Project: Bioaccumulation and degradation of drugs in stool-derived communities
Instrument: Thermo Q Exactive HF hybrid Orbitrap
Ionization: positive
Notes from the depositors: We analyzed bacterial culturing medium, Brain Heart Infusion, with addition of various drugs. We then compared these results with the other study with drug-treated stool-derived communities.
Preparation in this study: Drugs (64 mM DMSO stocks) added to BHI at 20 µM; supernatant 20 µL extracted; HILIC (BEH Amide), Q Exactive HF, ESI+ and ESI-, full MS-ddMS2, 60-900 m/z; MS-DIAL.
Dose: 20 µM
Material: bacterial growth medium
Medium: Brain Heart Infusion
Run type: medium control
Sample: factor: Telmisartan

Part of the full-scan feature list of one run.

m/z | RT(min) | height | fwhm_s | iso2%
328.9155 | 1.24 | 4.3e5 | 16 | -
182.0925 | 1.24 | 3.8e5 | 8 | -
573.2434 | 1.24 | 4.9e5 | 6 | -
74.0969 | 1.25 | 4.6e6 | 7 | -
301.1296 | 1.26 | 4.4e6 | 10 | -
166.0864 | 1.26 | 4.3e6 | 14 | -
120.0810 | 1.26 | 2.5e6 | 11 | -
169.0583 | 1.26 | 2.1e6 | 5 | -
211.1078 | 1.26 | 1.9e6 | 12 | -
127.0391 | 1.26 | 1.6e6 | 8 | -
229.1383 | 1.26 | 7.0e5 | 5 | -
207.1241 | 1.26 | 6.6e5 | 38 | -
447.1989 | 1.26 | 3.9e5 | 9 | -
69.0340 | 1.26 | 3.7e5 | 7 | -
231.1340 | 1.26 | 1.7e6 | 8 | -
239.1390 | 1.26 | 9.5e5 | 8 | -
239.1754 | 1.26 | 6.5e5 | 9 | -
146.0812 | 1.26 | 4.1e5 | 9 | -
242.0222 | 1.26 | 4.0e5 | 4 | -
160.0969 | 1.26 | 3.9e5 | 7 | -
235.1078 | 1.26 | 3.8e5 | 10 | -
311.0737 | 1.27 | 8.3e5 | 9 | -
359.2290 | 1.27 | 3.2e5 | 13 | -
230.1024 | 1.28 | 1.8e6 | 45 | -
446.1958 | 1.28 | 1.2e6 | 13 | -
259.1289 | 1.28 | 6.9e5 | 9 | -
323.1116 | 1.28 | 3.8e5 | 10 | -
195.1129 | 1.28 | 1.2e6 | 7 | -
343.2062 | 1.28 | 6.9e5 | 14 | -
167.0638 | 1.28 | 3.2e5 | 6 | -
90.0553 | 1.29 | 3.0e6 | 3 | -
124.0951 | 1.29 | 1.6e6 | 3 | -
227.0113 | 1.29 | 5.0e5 | 6 | -
140.0529 | 1.29 | 4.4e5 | 6 | -
241.1547 | 1.30 | 2.1e6 | 8 | -
263.1053 | 1.30 | 4.4e5 | 9 | -
102.0553 | 1.30 | 4.1e5 | 29 | -
344.0540 | 1.30 | 4.1e5 | 6 | -
156.0656 | 1.30 | 3.7e5 | 10 | -
342.2025 | 1.30 | 4.2e6 | 18 | -
181.1335 | 1.30 | 1.9e6 | 13 | -
184.1160 | 1.30 | 7.3e5 | 13 | -
159.0917 | 1.30 | 5.5e5 | 7 | -
144.0656 | 1.30 | 5.5e5 | 7 | -
338.1688 | 1.30 | 5.0e5 | 11 | -
132.0656 | 1.31 | 1.1e6 | 6 | -
224.0918 | 1.31 | 7.4e5 | 7 | -
316.1868 | 1.32 | 1.3e6 | 20 | -
216.9058 | 1.32 | 3.6e5 | 5 | -
218.9038 | 1.32 | 3.2e5 | 7 | -
74.0969 | 1.33 | 4.5e6 | 8 | -
86.0968 | 1.33 | 4.5e6 | 34 | -
109.0763 | 1.33 | 2.4e6 | 13 | -
223.1441 | 1.33 | 1.6e6 | 11 | -
168.0479 | 1.33 | 4.3e5 | 7 | -
60.0449 | 1.33 | 2.8e6 | 6 | -
251.1027 | 1.33 | 7.8e5 | 8 | -
202.1065 | 1.33 | 3.7e5 | 10 | -
364.1849 | 1.34 | 5.3e5 | 11 | -
201.1234 | 1.36 | 1.9e6 | 9 | -
197.0922 | 1.36 | 1.2e6 | 7 | -
125.1075 | 1.36 | 9.0e5 | 7 | -
184.0969 | 1.36 | 6.8e5 | 11 | -
180.0880 | 1.36 | 5.7e5 | 7 | -
286.1762 | 1.36 | 4.4e5 | 14 | -
223.1078 | 1.36 | 3.7e5 | 12 | -
371.2290 | 1.36 | 3.6e5 | 31 | -
252.1092 | 1.37 | 4.3e6 | 7 | 3
161.0921 | 1.37 | 3.2e6 | 5 | -
201.1023 | 1.37 | 2.0e6 | 8 | -
115.0868 | 1.37 | 8.4e5 | 6 | -
169.1336 | 1.37 | 7.8e5 | 9 | -
120.0657 | 1.37 | 5.9e5 | 63 | -
253.1911 | 1.37 | 4.6e5 | 10 | -
268.1450 | 1.37 | 4.2e5 | 5 | -
190.1074 | 1.37 | 1.8e6 | 9 | -
322.0486 | 1.37 | 1.7e6 | 5 | -
449.2373 | 1.37 | 1.1e6 | 10 | -
136.0618 | 1.37 | 8.7e5 | 7 | -
249.0845 | 1.37 | 8.5e5 | 5 | -
257.1133 | 1.37 | 6.8e5 | 7 | -
507.1176 | 1.37 | 6.6e5 | 4 | -
72.0813 | 1.38 | 2.3e6 | 21 | -
397.2448 | 1.38 | 9.0e5 | 8 | -
136.0951 | 1.38 | 7.8e5 | 7 | -
172.0969 | 1.38 | 7.4e5 | 16 | -
453.2709 | 1.38 | 3.7e5 | 10 | -
436.2247 | 1.38 | 3.4e5 | 9 | -
292.1180 | 1.38 | 3.3e5 | 10 | -
125.0710 | 1.39 | 3.9e6 | 2 | -
84.0448 | 1.39 | 5.2e5 | 10 | -
492.1178 | 1.39 | 9.1e5 | 5 | -
250.0589 | 1.39 | 7.1e5 | 7 | -
430.2667 | 1.39 | 5.8e5 | 11 | -
355.1498 | 1.39 | 3.3e5 | 8 | -
316.1293 | 1.40 | 1.5e6 | 7 | -
60.0449 | 1.41 | 2.7e6 | 4 | -
390.2023 | 1.41 | 4.1e5 | 10 | -
153.0659 | 1.41 | 3.2e5 | 13 | -
246.1125 | 1.41 | 1.3e6 | 10 | -
222.0873 | 1.41 | 5.0e5 | 11 | -
254.1025 | 1.41 | 3.3e5 | 6 | -
413.2396 | 1.42 | 1.7e6 | 12 | -
142.0976 | 1.42 | 7.7e5 | 7 | -
127.0615 | 1.42 | 7.5e5 | 3 | -
263.1504 | 1.44 | 4.9e5 | 19 | -
74.0969 | 1.44 | 4.4e6 | 2 | -
125.0711 | 1.44 | 4.3e6 | 20 | -
128.0820 | 1.44 | 3.1e6 | 7 | -
197.1730 | 1.44 | 2.7e6 | 117 | -
194.1541 | 1.44 | 1.8e6 | 71 | -
435.2216 | 1.44 | 1.4e6 | 10 | -
312.0277 | 1.44 | 1.2e6 | 7 | -
193.1336 | 1.44 | 8.7e5 | 14 | -
213.1003 | 1.44 | 7.0e5 | 9 | -
299.0326 | 1.44 | 4.8e5 | 8 | -
414.2431 | 1.44 | 4.5e5 | 10 | -
240.0842 | 1.45 | 6.4e5 | 5 | -
128.0456 | 1.45 | 3.9e5 | 5 | -
214.1075 | 1.46 | 6.3e5 | 9 | -
127.0616 | 1.46 | 7.5e5 | 4 | -
417.1416 | 1.46 | 3.7e5 | 4 | -
218.1024 | 1.47 | 4.3e6 | 5 | -
110.0352 | 1.47 | 9.0e5 | 7 | -
206.0458 | 1.48 | 2.0e6 | 8 | -
200.0918 | 1.48 | 1.4e6 | 13 | -
248.1024 | 1.48 | 1.1e6 | 12 | -
222.0198 | 1.48 | 9.0e5 | 8 | -
307.1500 | 1.48 | 6.9e5 | 8 | -
186.0761 | 1.48 | 6.5e5 | 12 | -
454.2300 | 1.48 | 4.4e5 | 4 | -
312.1343 | 1.48 | 2.1e6 | 12 | -
215.1025 | 1.48 | 1.6e6 | 16 | -
178.0975 | 1.48 | 1.4e6 | 9 | -
572.3081 | 1.48 | 6.9e5 | 11 | -
384.3473 | 1.48 | 6.8e5 | 45 | -
395.1596 | 1.48 | 6.6e5 | 4 | -
158.1540 | 1.48 | 5.3e5 | 50 | -
225.1598 | 1.49 | 1.1e6 | 13 | -
218.0847 | 1.50 | 8.1e5 | 10 | -
244.1182 | 1.50 | 3.3e5 | 19 | -
127.0391 | 1.50 | 8.8e5 | 10 | -
105.0701 | 1.52 | 2.3e6 | 2 | -
181.0608 | 1.52 | 1.1e6 | 7 | -
183.0765 | 1.52 | 4.8e5 | 9 | -
201.9910 | 1.52 | 3.3e5 | 33 | -
104.1073 | 1.53 | 4.2e6 | 7 | -
198.0874 | 1.53 | 7.0e5 | 7 | -
154.0863 | 1.54 | 3.1e6 | 9 | -
118.1228 | 1.54 | 1.7e6 | 7 | -
181.0972 | 1.54 | 1.6e6 | 8 | -
142.1227 | 1.54 | 1.2e6 | 10 | -
426.1906 | 1.54 | 9.9e5 | 5 | -
229.1220 | 1.54 | 8.1e5 | 6 | -
287.1636 | 1.54 | 6.1e5 | 6 | -
428.1521 | 1.54 | 3.7e5 | 5 | -
151.1230 | 1.54 | 3.7e5 | 10 | -
433.1752 | 1.54 | 3.7e5 | 5 | -
130.0864 | 1.55 | 3.5e6 | 9 | -
267.1453 | 1.55 | 2.8e6 | 8 | -
154.0975 | 1.55 | 1.6e6 | 6 | -
290.1534 | 1.55 | 1.6e6 | 7 | -
150.0914 | 1.55 | 6.9e5 | 16 | -
134.0965 | 1.55 | 4.9e5 | 7 | -
202.1802 | 1.55 | 3.9e5 | 21 | -
61.2732 | 1.55 | 3.7e5 | 7 | -
191.0485 | 1.55 | 3.1e6 | 6 | 5
515.2444 | 1.55 | 1.6e6 | 8 | -
332.2002 | 1.55 | 9.6e5 | 5 | -
154.0500 | 1.55 | 4.4e5 | 5 | -
565.5668 | 1.55 | 3.3e5 | 40 | -
269.1608 | 1.55 | 3.2e5 | 7 | -
94.0655 | 1.56 | 3.1e6 | 2 | -
145.0761 | 1.56 | 1.6e6 | 5 | -
230.0482 | 1.56 | 1.5e6 | 6 | -
267.0775 | 1.56 | 1.1e6 | 10 | -
366.1848 | 1.56 | 9.4e5 | 3 | -
305.1529 | 1.56 | 5.9e5 | 3 | -
71.0860 | 1.56 | 4.8e5 | 8 | -
558.2921 | 1.56 | 4.6e5 | 7 | -
144.1020 | 1.57 | 7.7e5 | 13 | -
273.1235 | 1.57 | 4.5e5 | 5 | -
316.1498 | 1.57 | 3.8e5 | 9 | -
121.0762 | 1.57 | 2.1e6 | 5 | -
98.0968 | 1.57 | 1.4e6 | 7 | -
101.1076 | 1.57 | 1.1e6 | 6 | -
130.1227 | 1.57 | 9.5e5 | 7 | -
138.0915 | 1.57 | 8.5e5 | 9 | -
89.1158 | 1.57 | 8.5e5 | 8 | -
248.1128 | 1.57 | 6.9e5 | 8 | -
224.9957 | 1.57 | 4.6e5 | 8 | -
235.1078 | 1.57 | 4.1e5 | 7 | -
323.1241 | 1.57 | 3.6e5 | 6 | -
319.1184 | 1.58 | 4.6e6 | 3 | 5
225.1234 | 1.58 | 9.9e5 | 10 | -
88.0761 | 1.58 | 5.9e5 | 25 | -
185.0921 | 1.58 | 5.2e5 | 11 | -
361.1733 | 1.58 | 4.8e5 | 3 | -
380.1500 | 1.59 | 1.4e6 | 3 | -
373.2448 | 1.59 | 6.1e5 | 5 | -
